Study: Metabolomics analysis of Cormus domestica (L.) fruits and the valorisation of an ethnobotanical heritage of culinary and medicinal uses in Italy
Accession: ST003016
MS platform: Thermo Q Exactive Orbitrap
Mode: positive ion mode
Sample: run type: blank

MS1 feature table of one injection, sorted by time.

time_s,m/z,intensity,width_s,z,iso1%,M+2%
792,308.9717,6.5e5,5,-,-,-
792,76.0472,6.0e5,5,-,-,-
792,141.0907,6.7e5,3,-,-,-
792,241.0678,4.7e5,2,-,-,-
792,111.0204,8.0e5,15,-,-,-
792,188.0002,4.2e5,3,-,-,-
792,227.1750,3.8e5,3,-,-,-
793,308.8798,1.6e6,8,-,-,-
793,128.9823,6.9e5,6,-,-,-
793,209.0330,5.4e5,2,-,-,-
793,310.8766,1.3e6,7,-,-,-
793,142.9617,1.1e6,5,-,-,-
793,140.0679,9.2e5,5,-,-,-
793,156.0416,4.6e5,1,-,-,-
793,128.9635,3.8e5,4,-,-,-
793,143.9986,1.9e6,5,-,-,-
793,312.8753,1.2e6,6,-,-,-
793,386.8957,8.7e5,6,-,-,-
793,322.8662,4.0e5,1,-,-,-
794,176.0242,8.9e5,5,-,-,-
794,362.9291,5.1e5,4,-,-,-
794,132.9204,1.1e6,6,-,-,-
794,164.9784,1.1e6,3,-,-,-
794,233.1467,8.9e5,4,-,-,-
794,370.9232,6.1e5,6,-,-,-
794,390.8913,4.7e5,2,-,-,-
794,130.9234,1.3e6,4,-,-,-
794,173.9470,9.5e5,8,-,-,-
794,171.9498,9.4e5,6,-,-,-
794,196.9725,7.5e5,4,-,-,-
794,138.9831,6.4e5,4,-,-,-
794,238.9558,4.5e5,2,-,-,-
794,165.9474,4.1e5,3,-,-,-
794,175.9453,3.9e5,3,-,-,-
794,157.9875,3.5e5,3,-,-,-
794,225.9994,3.4e5,2,-,-,-
795,249.0253,2.6e6,3,-,-,-
795,214.9889,1.5e6,3,-,-,-
795,230.9616,1.4e6,2,-,-,-
795,166.0019,1.1e6,3,-,-,-
795,168.9422,8.2e5,2,-,-,-
795,247.0154,6.9e5,1,-,-,-
795,181.9743,6.2e5,2,-,-,-
795,134.9192,5.7e5,3,-,-,-
795,315.8743,4.3e5,2,-,-,-
795,156.9523,2.0e6,3,-,-,-
795,174.9878,1.6e6,2,-,-,-
795,239.9619,8.7e5,3,-,-,-
795,235.0096,7.6e5,3,-,-,-
795,163.9476,6.4e5,2,-,-,-
795,316.8735,5.6e5,4,-,-,-
795,248.9371,5.2e5,3,-,-,-
795,131.9295,4.9e5,1,-,-,-
795,139.9237,4.7e5,2,-,-,-
795,141.9207,4.3e5,2,-,-,-
795,165.9562,3.9e5,1,-,-,-
795,232.9716,3.9e5,2,-,-,-
795,161.9501,1.2e6,2,-,-,-
795,122.9292,1.2e6,3,-,-,-
795,317.8717,6.6e5,2,-,-,-
795,153.0092,4.4e5,2,-,-,-
795,314.8742,4.1e5,3,-,-,-
795,319.8695,3.9e5,2,-,-,-
795,247.1625,3.8e5,3,-,-,-
795,201.0083,8.0e5,4,-,-,-
795,156.9742,6.2e5,4,-,-,-
795,122.9611,6.2e5,5,-,-,-
795,369.9237,4.5e5,2,-,-,-
796,154.9761,1.5e6,5,-,-,-
796,199.9737,8.8e5,4,-,-,-
796,176.0243,7.9e5,5,-,-,-
796,185.9947,5.2e5,4,-,-,-
796,201.9719,4.5e5,3,-,-,-
796,107.0281,3.6e5,10,-,-,-
796,182.9774,2.2e6,7,-,-,-
796,143.9986,1.8e6,7,-,-,-
796,266.9246,1.6e6,4,-,-,-
796,295.8745,1.2e6,5,-,-,-
796,327.9003,1.1e6,5,-,-,-
796,303.9214,8.8e5,12,-,-,-
796,268.9227,8.0e5,4,-,-,-
796,247.8798,7.9e5,3,-,-,-
796,190.0037,5.9e5,13,-,-,-
796,297.8723,5.9e5,6,-,-,-
796,118.9752,5.3e5,2,-,-,-
796,249.8781,5.1e5,4,-,-,-
796,292.8774,4.4e5,5,-,-,-
796,279.9551,4.3e5,5,-,-,-
796,189.9798,4.1e5,10,-,-,-
796,151.0112,4.1e5,3,-,-,-
796,172.9879,4.0e5,5,-,-,-
796,148.0017,3.9e5,7,-,-,-
796,161.0011,3.8e5,22,-,-,-
796,168.9191,3.5e5,3,-,-,-
796,302.9220,2.5e6,6,-,-,-
796,310.9244,1.9e6,3,-,-,-
796,150.9512,1.6e6,8,-,-,-
796,312.9224,1.5e6,4,-,-,-
796,105.9535,1.4e6,8,-,-,-
796,325.9031,1.3e6,5,-,-,-
796,293.8770,1.2e6,5,-,-,-
796,159.9616,9.4e5,22,-,-,-
796,240.8850,9.3e5,5,-,-,-
796,301.9367,8.9e5,4,-,-,-
796,252.9088,8.0e5,4,-,-,-
796,237.8841,7.7e5,5,-,-,-
796,111.9816,6.3e5,8,-,-,-
796,118.9832,5.8e5,4,-,-,-
796,254.9071,5.6e5,3,-,-,-
796,161.9976,4.9e5,6,-,-,-
796,296.9090,4.9e5,3,-,-,-
796,278.8981,4.7e5,4,-,-,-
796,304.9276,3.9e5,5,-,-,-
796,280.8966,3.9e5,3,-,-,-
796,239.8822,3.6e5,2,-,-,-
796,196.0124,2.9e5,10,-,-,-
797,295.9273,2.0e6,6,-,-,-
797,244.8782,1.2e6,5,-,-,-
797,242.8797,1.1e6,5,-,-,-
797,180.0280,7.5e5,7,-,-,-
797,156.0418,5.8e5,5,-,-,-
797,117.9709,5.6e5,19,-,-,-
797,265.9392,2.8e5,4,-,-,-
797,129.9828,7.3e5,7,-,-,-
797,128.9815,6.8e5,3,-,-,-
797,173.0204,6.1e5,2,-,-,-
797,157.9633,1.9e6,20,-,-,-
797,157.9776,1.5e6,22,-,-,-
797,304.9200,1.2e6,5,-,-,-
797,120.9826,3.6e5,3,-,-,-
797,200.0393,3.2e5,2,-,-,-
797,270.8956,3.2e5,2,-,-,-
798,279.9479,2.5e6,8,-,-,-
798,171.9428,6.5e5,3,-,-,-
798,298.9071,5.3e5,6,-,-,-
798,246.8759,5.2e5,5,-,-,-
798,126.9853,4.1e5,5,-,-,-
798,277.9525,3.2e5,6,-,-,-
798,281.9460,1.4e6,7,-,-,-
798,161.9139,1.0e6,7,-,-,-
799,163.9119,5.5e5,10,-,-,-
799,316.9013,5.4e5,11,-,-,-
799,118.9832,4.5e5,4,-,-,-
799,289.9559,4.4e5,10,-,-,-
799,293.9346,4.4e5,10,-,-,-
799,158.9977,4.2e5,16,-,-,-
799,183.0266,3.2e5,3,-,-,-
799,280.9497,2.9e5,2,-,-,-
799,288.9062,5.0e5,8,-,-,-
799,164.9805,1.8e6,9,-,-,-
799,294.9196,1.2e6,10,-,-,-
799,175.0321,1.1e6,14,-,-,-
799,173.0349,9.0e5,8,-,-,-
799,173.0206,8.7e5,4,-,-,-
799,199.9375,3.6e5,6,-,-,-
800,272.9169,2.3e6,16,-,-,-
800,126.9763,3.0e5,1,-,-,-
800,128.9635,2.8e5,3,-,-,-
800,197.0027,5.6e5,10,-,-,-
800,317.9510,5.0e5,7,-,-,-
800,139.0069,4.6e5,16,-,-,-
800,198.0067,4.4e5,13,-,-,-
800,208.9896,3.9e5,19,-,-,-
800,140.0060,3.5e5,13,-,-,-
800,163.9826,3.5e5,6,-,-,-
800,168.0077,2.4e6,12,-,-,-
800,173.0363,8.5e5,15,-,-,-
800,270.9219,5.1e5,17,-,-,-
800,336.9307,2.8e5,3,-,-,-
801,280.9111,1.2e6,11,-,-,-
801,256.9445,1.1e6,10,-,-,-
801,303.9348,5.7e5,10,-,-,-
801,309.9066,4.1e5,13,-,-,-
801,115.0386,4.0e5,5,-,-,-
801,142.9991,3.3e5,9,-,-,-
801,200.0393,2.9e5,3,-,-,-
801,135.0437,2.9e5,2,-,-,-
801,194.0073,2.4e6,11,-,-,-
801,201.0234,9.8e5,22,-,-,-
801,74.0599,9.5e5,35,-,-,-
801,281.9107,6.4e5,15,-,-,-
801,284.9066,4.4e5,10,-,-,-
801,317.9008,4.2e5,7,-,-,-
801,177.9921,1.4e6,24,-,-,-
801,284.9997,7.9e5,15,-,-,-
801,266.9819,3.9e5,8,-,-,-
801,282.9975,3.4e5,13,-,-,-
801,131.9501,1.6e6,32,-,-,-
801,210.0182,5.5e5,12,-,-,-
801,223.9974,3.2e5,10,-,-,-
801,142.0022,3.0e5,7,-,-,-
801,103.1309,2.8e5,7,-,-,-
802,293.9267,7.8e5,11,-,-,-
802,282.9079,7.3e5,10,-,-,-
802,271.9090,1.9e6,20,-,-,-
802,108.9759,4.4e5,14,-,-,-
802,118.9832,3.4e5,3,-,-,-
802,281.2666,3.7e5,8,-,-,-
803,204.1415,6.2e5,19,-,-,-
803,285.2421,4.6e5,17,-,-,-
